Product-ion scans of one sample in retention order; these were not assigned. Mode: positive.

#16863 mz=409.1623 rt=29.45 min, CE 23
BEGIN PEAKS
(55.3178,205)
(85.1460,206)
(85.5719,216)
(87.5969,260)
(142.0130,217)
(168.3460,192)
(371.3589,210)
(409.1622,999)
END PEAKS

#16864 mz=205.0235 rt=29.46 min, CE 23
BEGIN PEAKS
(88.9782,211)
(131.0133,93)
(185.0709,96)
(202.0656,152)
(205.0233,999)
END PEAKS

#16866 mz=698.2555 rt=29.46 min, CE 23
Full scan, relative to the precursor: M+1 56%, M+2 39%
BEGIN PEAKS
(84.0247,455)
(92.0316,515)
(113.9444,456)
(225.0434,532)
(239.0944,744)
(295.1044,652)
(299.0613,543)
(369.1202,999)
(585.5068,499)
END PEAKS

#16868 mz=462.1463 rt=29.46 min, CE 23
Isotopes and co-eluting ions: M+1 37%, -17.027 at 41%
BEGIN PEAKS
(60.5043,822)
(61.7064,783)
(97.1698,868)
(113.0421,814)
(171.4551,866)
(204.7398,894)
(274.6265,830)
(282.0445,926)
(325.3090,999)
END PEAKS

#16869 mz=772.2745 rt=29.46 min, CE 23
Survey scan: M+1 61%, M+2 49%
BEGIN PEAKS
(107.9667,548)
(202.0659,999)
(251.8369,605)
(262.1887,604)
(286.3502,501)
(551.9780,580)
(622.8091,652)
(734.0910,543)
END PEAKS

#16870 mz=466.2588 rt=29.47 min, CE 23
BEGIN PEAKS
(88.0410,839)
(180.7843,792)
(190.0476,831)
(213.2081,999)
(447.5117,870)
END PEAKS

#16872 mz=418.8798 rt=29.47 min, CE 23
BEGIN PEAKS
(60.9198,518)
(73.8753,476)
(79.9188,481)
(80.9495,513)
(93.0324,539)
(104.0364,460)
(114.1530,564)
(202.0891,999)
(410.5025,538)
(415.8958,619)
END PEAKS

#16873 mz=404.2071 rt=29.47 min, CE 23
BEGIN PEAKS
(62.9108,975)
(74.0532,836)
(82.0544,964)
(135.9348,926)
(138.9060,935)
(168.0894,875)
(171.8244,942)
(310.0244,843)
(366.1400,999)
END PEAKS

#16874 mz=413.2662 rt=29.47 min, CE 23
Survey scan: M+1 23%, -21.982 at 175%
BEGIN PEAKS
(126.1498,166)
(162.0117,167)
(228.9403,203)
(355.4229,167)
(413.2675,999)
END PEAKS

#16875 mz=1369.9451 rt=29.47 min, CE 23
BEGIN PEAKS
(295.9438,861)
(410.6899,887)
(750.0756,804)
(1050.0787,999)
END PEAKS

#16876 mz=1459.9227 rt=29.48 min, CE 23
BEGIN PEAKS
(186.0564,607)
(202.0656,999)
(208.8218,646)
(792.4270,640)
(793.0934,633)
END PEAKS

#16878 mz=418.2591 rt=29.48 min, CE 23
BEGIN PEAKS
(59.0733,856)
(62.0541,769)
(175.0769,759)
(282.9047,999)
(283.2367,739)
END PEAKS

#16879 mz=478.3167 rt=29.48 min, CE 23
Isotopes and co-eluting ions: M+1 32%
BEGIN PEAKS
(71.9982,448)
(83.9635,599)
(115.8959,557)
(168.8148,520)
(202.0889,999)
(314.7143,476)
(340.2689,419)
(403.4544,522)
END PEAKS

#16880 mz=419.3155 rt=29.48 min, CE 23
BEGIN PEAKS
(83.8993,998)
(134.9358,841)
(167.8916,825)
(252.8645,881)
(350.8929,924)
(352.3809,922)
(391.9759,999)
END PEAKS

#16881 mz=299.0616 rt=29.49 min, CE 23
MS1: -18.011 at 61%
BEGIN PEAKS
(50.0339,999)
(62.0629,936)
(104.1236,957)
(228.7828,889)
(261.9389,956)
(290.8785,967)
END PEAKS

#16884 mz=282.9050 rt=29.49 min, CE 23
BEGIN PEAKS
(72.0022,859)
(121.9469,946)
(144.8248,999)
END PEAKS

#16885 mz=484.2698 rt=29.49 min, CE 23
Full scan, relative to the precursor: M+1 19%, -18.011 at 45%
BEGIN PEAKS
(71.9967,330)
(237.1514,328)
(255.9994,365)
(315.7000,406)
(484.2759,999)
END PEAKS

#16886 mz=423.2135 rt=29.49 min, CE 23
BEGIN PEAKS
(56.9427,71)
(67.0708,70)
(135.0246,70)
(209.2039,81)
(423.2138,999)
END PEAKS

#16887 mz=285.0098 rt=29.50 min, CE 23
BEGIN PEAKS
(69.8984,789)
(98.0500,868)
(184.0789,999)
(208.1595,837)
(261.2050,747)
END PEAKS

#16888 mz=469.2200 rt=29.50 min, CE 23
BEGIN PEAKS
(118.8431,284)
(160.9043,280)
(202.0658,593)
(254.8852,337)
(307.6890,335)
(324.3458,318)
(469.2195,999)
END PEAKS

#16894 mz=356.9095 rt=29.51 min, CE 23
BEGIN PEAKS
(91.0574,999)
(286.0118,805)
(310.3193,696)
END PEAKS

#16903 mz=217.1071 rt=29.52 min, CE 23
BEGIN PEAKS
(59.0286,189)
(77.8885,195)
(155.0700,236)
(196.2411,171)
(205.0054,183)
(215.2250,190)
(217.1063,999)
END PEAKS

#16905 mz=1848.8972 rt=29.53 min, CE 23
BEGIN PEAKS
(254.4845,831)
(262.6049,759)
(531.7214,934)
(536.4288,778)
(563.4903,726)
(653.6716,833)
(728.4976,818)
(775.9835,937)
(1412.6360,757)
(1511.1025,999)
(1536.2357,917)
(1637.2058,927)
END PEAKS

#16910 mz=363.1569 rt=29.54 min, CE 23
BEGIN PEAKS
(50.7331,219)
(51.5885,177)
(53.6792,158)
(55.1611,168)
(67.4769,165)
(70.6294,163)
(78.1996,165)
(134.6288,163)
(145.2307,173)
(187.7457,173)
(221.2958,179)
(233.0547,385)
(363.1571,999)
END PEAKS

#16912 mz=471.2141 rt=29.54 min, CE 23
BEGIN PEAKS
(103.0873,190)
(136.9658,177)
(235.2534,179)
(249.0995,206)
(341.3111,186)
(471.2131,999)
END PEAKS

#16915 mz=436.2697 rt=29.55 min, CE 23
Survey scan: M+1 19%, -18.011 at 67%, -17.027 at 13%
BEGIN PEAKS
(95.9163,918)
(117.9066,922)
(178.0825,999)
(279.7267,854)
END PEAKS

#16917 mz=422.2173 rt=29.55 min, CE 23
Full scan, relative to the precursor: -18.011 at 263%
BEGIN PEAKS
(50.6183,999)
(70.3351,910)
(82.5495,990)
(124.9347,884)
(136.3240,825)
(137.6608,959)
(143.6754,768)
(178.3799,851)
(234.0194,864)
END PEAKS

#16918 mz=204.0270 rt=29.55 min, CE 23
BEGIN PEAKS
(108.1187,161)
(110.8478,149)
(204.0269,999)
END PEAKS

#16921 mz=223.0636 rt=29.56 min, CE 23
BEGIN PEAKS
(74.9282,158)
(106.0667,195)
(126.8467,176)
(223.0635,999)
END PEAKS

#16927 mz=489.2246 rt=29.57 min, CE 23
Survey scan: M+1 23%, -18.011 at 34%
BEGIN PEAKS
(316.7918,79)
(334.8029,74)
(363.8273,77)
(489.2246,999)
END PEAKS

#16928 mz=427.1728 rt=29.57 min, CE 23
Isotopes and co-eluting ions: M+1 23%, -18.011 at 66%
BEGIN PEAKS
(55.0800,151)
(88.9030,186)
(88.9778,183)
(104.0189,173)
(110.9539,166)
(112.0671,193)
(151.0495,161)
(203.0709,165)
(211.9236,172)
(427.1731,999)
END PEAKS

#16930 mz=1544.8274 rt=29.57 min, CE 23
BEGIN PEAKS
(153.2609,777)
(158.3238,846)
(172.1327,787)
(771.5126,790)
(1244.4038,999)
END PEAKS

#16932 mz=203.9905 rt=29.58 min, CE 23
BEGIN PEAKS
(57.1942,145)
(61.2391,150)
(72.5387,166)
(81.8641,137)
(82.6582,147)
(97.4701,138)
(97.5257,156)
(121.6565,150)
(152.4023,158)
(167.6452,147)
(203.9904,999)
END PEAKS

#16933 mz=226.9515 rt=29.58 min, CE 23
BEGIN PEAKS
(67.8891,796)
(90.0650,892)
(90.9766,999)
(97.0348,811)
(169.1020,892)
(182.1014,859)
END PEAKS

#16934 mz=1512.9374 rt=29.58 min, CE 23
BEGIN PEAKS
(160.4009,805)
(201.0410,801)
(210.4534,866)
(224.0560,741)
(227.2039,895)
(279.1176,920)
(311.7127,787)
(314.5898,999)
(417.4366,772)
(481.4738,899)
(725.9700,883)
(729.4828,975)
(1198.9303,907)
END PEAKS

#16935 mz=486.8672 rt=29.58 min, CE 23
BEGIN PEAKS
(56.0656,845)
(61.9855,933)
(63.0082,811)
(89.0741,979)
(102.9034,890)
(169.8651,999)
(234.0831,874)
END PEAKS

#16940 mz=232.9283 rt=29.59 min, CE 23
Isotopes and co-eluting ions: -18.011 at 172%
BEGIN PEAKS
(104.9449,999)
(228.1531,870)
(228.8910,944)
END PEAKS

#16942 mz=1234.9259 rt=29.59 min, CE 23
BEGIN PEAKS
(137.9469,999)
(151.9147,730)
(162.8072,951)
(337.0632,986)
(525.9865,956)
(626.4614,901)
(820.2952,908)
(920.8319,948)
(1000.2439,923)
END PEAKS

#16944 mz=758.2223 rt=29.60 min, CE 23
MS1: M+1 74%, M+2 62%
BEGIN PEAKS
(112.0604,55)
(149.0454,80)
(167.0554,52)
(202.0888,88)
(221.0852,149)
(239.0953,132)
(281.0239,59)
(281.0516,291)
(295.1034,96)
(299.0616,999)
(329.0752,49)
(341.0186,79)
(355.0703,373)
(359.0286,351)
(415.0353,405)
(429.0885,556)
(503.1076,543)
(546.7746,53)
(561.5429,48)
(693.8198,50)
(736.8686,53)
(758.2211,92)
END PEAKS

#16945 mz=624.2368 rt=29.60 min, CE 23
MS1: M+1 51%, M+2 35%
BEGIN PEAKS
(69.9779,725)
(94.1326,809)
(105.8792,821)
(380.4037,908)
(382.1934,886)
(537.4433,999)
END PEAKS

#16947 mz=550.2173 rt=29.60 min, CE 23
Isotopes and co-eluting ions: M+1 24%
BEGIN PEAKS
(81.0939,914)
(223.8090,811)
(323.9351,847)
(373.7901,896)
(403.9774,999)
(440.7906,908)
(458.4857,900)
(501.0537,814)
END PEAKS

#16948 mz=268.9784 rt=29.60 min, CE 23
BEGIN PEAKS
(59.2591,881)
(60.4386,923)
(68.1911,884)
(70.0457,999)
(78.1059,798)
(80.6051,828)
(135.5197,881)
(198.9852,828)
END PEAKS

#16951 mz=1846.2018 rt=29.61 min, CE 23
BEGIN PEAKS
(167.7647,845)
(183.7174,888)
(213.6153,916)
(220.9397,923)
(244.4068,867)
(248.0707,999)
(278.9114,917)
(310.3498,850)
(836.3112,953)
END PEAKS

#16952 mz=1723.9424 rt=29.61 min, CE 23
BEGIN PEAKS
(157.0762,836)
(173.9353,707)
(213.2964,931)
(213.7601,716)
(215.2346,759)
(234.1870,730)
(249.9186,733)
(302.9009,799)
(438.0570,750)
(508.7523,859)
(588.0999,934)
(605.4348,849)
(1375.9745,999)
END PEAKS

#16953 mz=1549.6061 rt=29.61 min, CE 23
BEGIN PEAKS
(167.5698,839)
(176.6285,896)
(311.1032,999)
(399.4332,850)
(522.6204,824)
(706.1279,943)
(893.3597,975)
END PEAKS

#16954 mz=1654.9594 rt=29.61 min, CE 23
BEGIN PEAKS
(183.2756,450)
(202.0888,999)
(230.4129,588)
(280.8063,537)
(339.5092,455)
(360.8202,579)
(496.5625,503)
(547.6184,471)
(744.5701,545)
(822.5317,501)
(1306.4115,526)
END PEAKS

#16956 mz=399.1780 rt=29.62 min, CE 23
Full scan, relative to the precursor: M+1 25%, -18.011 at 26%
BEGIN PEAKS
(101.0719,23)
(117.1549,23)
(295.8387,23)
(297.2220,24)
(399.1776,999)
END PEAKS

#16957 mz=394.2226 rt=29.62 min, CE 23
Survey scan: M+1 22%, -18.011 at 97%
BEGIN PEAKS
(139.8814,727)
(144.1032,774)
(164.9204,738)
(354.9818,999)
END PEAKS

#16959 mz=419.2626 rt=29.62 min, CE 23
BEGIN PEAKS
(52.9584,508)
(54.8961,543)
(90.9978,531)
(101.0474,686)
(243.0749,645)
(285.0825,657)
(313.9817,625)
(350.8921,999)
(365.3400,692)
END PEAKS

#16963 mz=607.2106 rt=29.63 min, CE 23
BEGIN PEAKS
(70.0891,827)
(75.9660,845)
(88.9781,978)
(118.1193,887)
(125.0028,878)
(168.0016,964)
(172.1747,828)
(239.0955,980)
(286.9996,835)
(298.8302,999)
END PEAKS

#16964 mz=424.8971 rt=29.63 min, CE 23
BEGIN PEAKS
(133.9821,830)
(283.3220,891)
(368.9370,999)
(409.3181,782)
END PEAKS

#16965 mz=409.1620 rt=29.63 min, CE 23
BEGIN PEAKS
(74.9776,353)
(111.1081,354)
(179.1632,382)
(230.1120,363)
(356.8692,380)
(385.4341,379)
(409.1628,999)
END PEAKS

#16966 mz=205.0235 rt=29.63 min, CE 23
BEGIN PEAKS
(82.0083,78)
(84.9597,86)
(88.9782,150)
(171.1168,86)
(181.0743,86)
(205.0233,999)
END PEAKS

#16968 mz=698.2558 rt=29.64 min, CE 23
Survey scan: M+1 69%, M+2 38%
BEGIN PEAKS
(73.8820,323)
(88.9782,443)
(202.0657,490)
(218.2173,300)
(221.0845,650)
(222.8034,303)
(225.0433,369)
(239.0956,493)
(264.9785,315)
(295.1034,787)
(299.0642,328)
(326.0628,302)
(369.1224,999)
(404.4613,309)
(610.8754,302)
END PEAKS

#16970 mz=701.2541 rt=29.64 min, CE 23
BEGIN PEAKS
(80.9478,700)
(88.9781,999)
(151.8679,774)
(504.2877,729)
(506.0000,664)
END PEAKS

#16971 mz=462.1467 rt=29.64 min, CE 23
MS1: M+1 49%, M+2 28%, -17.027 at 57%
BEGIN PEAKS
(57.0473,776)
(72.0847,838)
(86.1147,905)
(96.0125,889)
(170.1558,999)
(281.8649,737)
(323.3261,939)
END PEAKS

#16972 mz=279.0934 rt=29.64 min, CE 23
BEGIN PEAKS
(51.9220,160)
(67.9863,173)
(74.0789,170)
(81.9298,166)
(187.8645,178)
(279.0928,999)
END PEAKS

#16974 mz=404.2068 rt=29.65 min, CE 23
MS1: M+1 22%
BEGIN PEAKS
(51.2142,680)
(60.7130,846)
(62.4330,823)
(63.7547,720)
(69.6362,725)
(102.5501,795)
(104.3829,863)
(109.0190,765)
(143.3737,867)
(169.7699,772)
(170.6547,819)
(227.6220,824)
(230.5581,999)
(277.7330,869)
(363.0378,829)
END PEAKS

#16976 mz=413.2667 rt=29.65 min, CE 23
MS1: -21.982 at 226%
BEGIN PEAKS
(203.0705,166)
(243.0469,174)
(390.0273,155)
(413.2665,999)
END PEAKS

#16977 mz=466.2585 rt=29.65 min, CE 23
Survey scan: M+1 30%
BEGIN PEAKS
(104.1236,920)
(122.9081,909)
(354.3163,999)
(385.2976,928)
(418.4523,920)
END PEAKS

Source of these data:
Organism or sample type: Homo sapiens
Instrument: Thermo Orbitrap Exploris 240
Study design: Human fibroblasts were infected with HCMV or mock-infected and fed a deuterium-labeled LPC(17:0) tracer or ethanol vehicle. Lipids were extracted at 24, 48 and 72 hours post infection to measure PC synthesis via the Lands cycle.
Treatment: HCMV infection (TB40/E-GFP)
Time: 72 hours post infection
Material: cultured fibroblast cells
Strain: HFF-hTERT fibroblasts
This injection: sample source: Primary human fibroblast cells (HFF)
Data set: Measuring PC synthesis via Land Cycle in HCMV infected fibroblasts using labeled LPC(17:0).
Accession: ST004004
